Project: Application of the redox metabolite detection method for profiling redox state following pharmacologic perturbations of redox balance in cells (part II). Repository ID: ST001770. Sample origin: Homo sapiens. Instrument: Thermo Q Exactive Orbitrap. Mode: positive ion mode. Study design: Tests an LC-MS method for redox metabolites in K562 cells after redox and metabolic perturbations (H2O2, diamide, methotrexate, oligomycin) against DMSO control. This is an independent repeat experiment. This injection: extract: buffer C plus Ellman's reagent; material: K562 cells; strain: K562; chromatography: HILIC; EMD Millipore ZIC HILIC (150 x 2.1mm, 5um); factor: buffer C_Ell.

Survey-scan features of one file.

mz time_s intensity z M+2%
383.115 650 3.4e6 1 -
244.078 650 2.0e6 1 -
171.112 650 1.8e6 1 -
243.026 650 1.8e6 - -
360.139 650 1.1e6 1 -
136.062 653 2.8e6 - -
273.036 653 1.2e6 1 -
397.164 653 1.1e6 1 -
348.069 657 1.5e6 1 -
428.036 657 1.2e6 1 -
508.002 659 3.8e7 1 3
287.063 659 2.1e7 1 2
529.970 659 3.8e6 1 16
136.062 659 2.7e6 1 -
337.171 659 1.3e6 1 -
794.058 659 1.3e6 1 9
570.998 659 1.3e6 1 18
405.008 665 1.0e7 1 3
584.088 665 4.5e6 1 5
422.035 665 3.8e6 1 3
291.129 668 4.4e6 1 -
124.087 670 1.0e6 - -
175.144 672 1.9e6 1 -
118.086 676 2.6e6 - -
305.097 679 1.0e7 1 2
350.155 679 6.2e6 1 2
148.060 679 3.0e6 1 -
375.114 681 6.5e6 1 3
427.094 681 4.8e6 1 8
327.079 681 2.5e6 1 -
283.018 681 1.1e6 1 -
203.150 685 7.2e6 1 -
242.641 685 4.7e6 2 -
277.102 685 2.3e6 1 -
187.000 685 1.3e6 1 -
156.077 698 2.1e6 - -
613.158 709 6.4e6 1 9
146.165 709 1.8e6 1 -
307.082 709 1.6e6 2 -
635.140 709 1.3e6 1 9
263.087 720 2.6e6 1 -
245.076 720 1.1e6 1 -
506.944 722 2.3e6 1 19
249.071 722 1.2e6 1 -
499.002 722 1.0e6 1 -
547.971 722 1.0e6 1 13
212.095 724 2.3e7 1 4
484.975 724 1.7e7 1 3
502.001 724 9.8e6 1 4
276.195 726 3.2e6 1 -
506.958 726 1.2e6 1 -
310.008 729 3.0e6 1 -
292.981 729 1.9e6 1 -
338.039 729 1.0e6 1 -
322.992 731 2.7e6 1 3
341.002 731 1.8e6 1 -
210.061 731 1.6e6 1 -
189.159 735 4.6e6 1 -
215.016 737 1.8e6 1 -
710.076 740 1.1e6 - -
483.991 742 4.5e6 1 3
709.933 746 1.0e6 - -
369.249 748 1.0e6 1 -
116.070 753 4.9e6 1 -
133.097 753 3.8e6 1 -
115.086 753 1.6e6 1 -
239.138 759 1.0e6 - -
424.101 759 1.0e6 1 -
243.964 768 1.3e6 1 5
161.128 772 4.2e6 1 -
405.008 781 1.7e6 1 -
598.067 781 1.1e6 1 5
455.080 792 3.0e6 1 3
138.074 801 1.5e6 - -
137.071 811 2.8e7 - -
169.094 811 1.5e6 - -
358.200 814 1.8e6 1 5
129.138 814 1.1e6 - -
147.113 816 2.2e7 1 1
130.086 816 1.1e7 1 -
246.180 816 2.0e6 1 -
155.127 818 9.9e5 - -
322.076 820 7.4e6 1 3
344.058 820 3.0e6 1 3
175.119 822 1.2e6 - -
129.138 827 9.8e5 - -
130.097 844 1.4e6 1 -
175.119 848 3.1e8 1 -
349.230 848 1.1e7 1 1
371.211 848 4.5e6 1 -
386.206 848 3.6e6 1 4
116.070 848 1.4e6 - -
129.138 848 1.3e6 - -
176.116 851 4.2e6 1 -
158.092 851 2.7e6 1 -
185.127 851 1.9e6 - -
523.341 851 1.7e6 1 -
175.112 853 2.1e6 - -
197.101 857 2.9e6 1 -
129.138 866 1.2e6 - -
